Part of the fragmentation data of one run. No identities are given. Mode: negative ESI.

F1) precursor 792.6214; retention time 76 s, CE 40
219.232 : 44
219.253 : 65
300.985 : 100
478.306 : 24
648.925 : 29

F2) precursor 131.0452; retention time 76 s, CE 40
50.498 : 66
62.371 : 100
65.005 : 61

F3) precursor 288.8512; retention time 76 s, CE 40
78.958 : 5
113.035 : 13
114.020 : 7
118.930 : 41
120.927 : 100
128.958 : 29
130.957 : 4
131.045 : 43
204.978 : 18
215.016 : 22

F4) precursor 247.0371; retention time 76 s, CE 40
110.898 : 9
131.082 : 100
156.077 : 4
173.104 : 82
247.036 : 5

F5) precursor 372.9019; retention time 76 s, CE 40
59.013 : 7
78.959 : 22
96.969 : 8
101.025 : 7
128.960 : 7
131.047 : 43
138.921 : 9
159.868 : 8
171.989 : 7
204.980 : 10
214.017 : 21
214.043 : 100
250.132 : 7
300.993 : 36

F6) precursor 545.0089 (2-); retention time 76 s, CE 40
78.958 : 5
92.927 : 13
94.924 : 21
96.922 : 5
108.901 : 100
110.898 : 87
112.896 : 9
131.083 : 6
152.996 : 5
173.103 : 10
213.646 : 40
245.046 : 6
247.039 : 4
256.771 : 4
258.764 : 19
301.003 : 9
320.723 : 4
332.697 : 12
358.726 : 9
360.722 : 5
432.654 : 29
434.649 : 26

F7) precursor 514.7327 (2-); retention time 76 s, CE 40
72.032 : 6
78.958 : 35
80.646 : 5
92.927 : 30
94.925 : 15
96.968 : 100
101.608 : 6
108.508 : 6
108.901 : 50
110.898 : 37
112.896 : 24
131.045 : 28
131.083 : 10
170.902 : 37
172.898 : 81
173.105 : 16
192.033 : 7
197.040 : 7
205.716 : 7
251.776 : 6
300.969 : 18
301.011 : 18
527.809 : 7
618.051 : 6
711.691 : 14

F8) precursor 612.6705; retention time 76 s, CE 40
92.927 : 23
108.901 : 18
166.171 : 16
300.990 : 100
326.766 : 14
421.219 : 16

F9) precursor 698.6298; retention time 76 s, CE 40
82.084 : 23
85.008 : 26
108.914 : 27
300.970 : 100
301.014 : 83
332.116 : 27
412.734 : 26

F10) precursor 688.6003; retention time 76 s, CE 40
94.039 : 22
121.095 : 18
136.098 : 17
166.832 : 18
300.980 : 100
328.278 : 25

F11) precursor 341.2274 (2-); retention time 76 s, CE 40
59.013 : 74
71.013 : 43
73.029 : 5
85.028 : 11
87.007 : 18
89.023 : 95
92.927 : 8
97.029 : 5
101.023 : 49
108.901 : 9
113.023 : 30
117.020 : 4
119.034 : 25
125.023 : 12
131.035 : 6
131.046 : 9
143.034 : 14
161.044 : 54
179.055 : 100
204.980 : 4
215.326 : 4

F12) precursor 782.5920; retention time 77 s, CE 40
171.050 : 47
300.989 : 100
473.269 : 47
609.496 : 46

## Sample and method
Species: Triticum aestivum
Instrument: Thermo Q Exactive HF-X Orbitrap
Extract: 80% methanol
Material: grain
Method: negative polarity, C18
Strain: Zhoumai 22
Run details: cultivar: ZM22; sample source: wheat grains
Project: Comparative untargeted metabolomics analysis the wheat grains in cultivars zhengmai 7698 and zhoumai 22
